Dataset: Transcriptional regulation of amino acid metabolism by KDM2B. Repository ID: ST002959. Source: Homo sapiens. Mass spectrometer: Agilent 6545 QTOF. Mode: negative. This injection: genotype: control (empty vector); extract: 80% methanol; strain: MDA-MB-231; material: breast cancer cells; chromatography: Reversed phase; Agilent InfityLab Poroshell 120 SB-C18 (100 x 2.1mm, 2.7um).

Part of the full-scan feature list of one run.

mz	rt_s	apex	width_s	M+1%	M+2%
838.8525	63	5.8e5	3	34	17
650.8673	63	3.8e5	3	28	-
588.8993	64	1.1e7	3	11	4
724.8728	64	7.0e6	3	16	-
792.8611	64	5.1e6	3	14	-
928.8349	64	1.7e6	3	20	4
1064.8083	64	7.7e5	3	22	-
482.9327	64	6.5e5	3	-	-
550.9215	64	6.1e5	3	-	-
713.8766	64	5.8e5	3	-	-
725.3751	64	5.2e5	3	-	-
618.9096	64	5.1e5	3	-	-
759.3672	64	5.1e5	3	47	-
112.9842	65	4.2e7	5	2	-
316.9473	65	2.0e7	3	6	2
248.9601	65	2.0e7	3	5	2
384.9353	65	1.6e7	3	6	-
452.9232	65	1.5e7	3	8	3
520.9112	65	1.2e7	3	10	4
656.8860	65	9.0e6	3	12	-
180.9721	65	8.4e6	4	4	1
338.9885	65	5.1e6	3	-	-
860.8459	65	3.2e6	3	15	-
758.8646	65	2.2e6	3	11	-
690.8790	65	2.2e6	3	-	-
536.8850	65	1.5e6	3	-	-
826.8554	65	1.4e6	3	-	-
622.8903	65	1.4e6	3	11	-
360.9714	65	1.4e6	3	-	-
604.8729	65	1.3e6	3	-	-
468.8966	65	1.3e6	3	-	-
996.8207	65	1.2e6	3	14	-
672.8607	65	1.1e6	3	-	-
400.9094	65	1.0e6	3	-	-
894.8387	65	9.9e5	3	-	-
740.8458	65	9.8e5	3	-	-
428.9583	65	9.2e5	3	-	-
332.9220	65	8.8e5	3	-	-
766.8535	65	8.8e5	2	-	-
698.8664	65	8.4e5	3	-	-
962.8266	65	7.7e5	3	-	-
834.8397	65	7.7e5	2	-	-
808.8333	65	7.7e5	3	-	-
732.8591	65	7.6e5	3	-	-
800.8452	65	6.1e5	3	-	-
876.8209	65	6.0e5	3	-	-
264.9342	65	5.7e5	3	-	-
691.3798	65	5.6e5	3	-	-
1030.8163	65	5.6e5	2	-	-
868.8355	65	5.5e5	3	-	-
793.3627	65	4.7e5	3	148	-
827.3571	65	4.4e5	3	-	-
902.8264	65	4.4e5	3	-	-
1132.7973	65	4.3e5	3	-	-
623.3931	65	3.9e5	3	40	-
266.9055	65	7.1e5	3	-	-
164.9560	66	1.9e7	3	-	-
232.9440	66	7.4e6	3	-	-
284.9161	66	4.8e6	3	-	-
176.9351	66	4.0e6	3	-	-
352.9033	66	2.8e6	2	-	-
300.9323	66	2.6e6	3	-	-
404.8751	66	1.4e6	3	-	-
96.9682	67	6.3e7	3	-	-
216.9280	67	1.1e7	3	-	-
194.9457	67	4.8e6	3	-	-
222.9151	67	4.3e6	3	-	-
244.8978	67	3.1e6	2	-	-
342.8745	67	1.9e6	2	-	-
312.8855	67	1.8e6	2	-	-
290.9035	67	1.6e6	3	-	-
198.9173	67	1.5e6	3	-	-
302.8565	67	1.5e6	2	-	-
238.9312	67	1.5e6	2	-	-
224.9125	67	1.3e6	3	-	-
314.9058	67	1.3e6	3	-	-
304.8535	67	9.1e5	2	-	-
170.9434	67	8.6e5	3	-	-
132.9450	67	7.6e5	3	-	-
102.9553	67	1.1e7	3	-	-
104.9525	67	3.7e6	3	-	-
234.8685	67	3.1e6	3	-	-
236.8656	67	1.9e6	3	-	-
292.8272	67	1.4e6	3	-	-
282.8717	67	1.2e6	3	-	-
294.8247	67	1.2e6	3	-	-
340.8297	67	1.1e6	3	-	-
228.9024	67	9.8e5	3	-	-
230.8994	67	7.5e5	3	-	-
420.7710	67	6.6e5	2	-	-
362.8129	67	6.3e5	3	-	-
418.7744	67	5.6e5	3	-	-
212.8863	68	4.7e6	3	-	-
439.7227	68	5.5e5	2	-	-
92.9266	71	9.8e7	5	-	-
94.9235	71	6.6e7	6	-	-
152.8824	71	1.2e7	5	-	-
266.8041	71	1.1e7	5	-	-
96.9206	71	1.1e7	3	-	-
150.8855	71	1.1e7	5	-	-
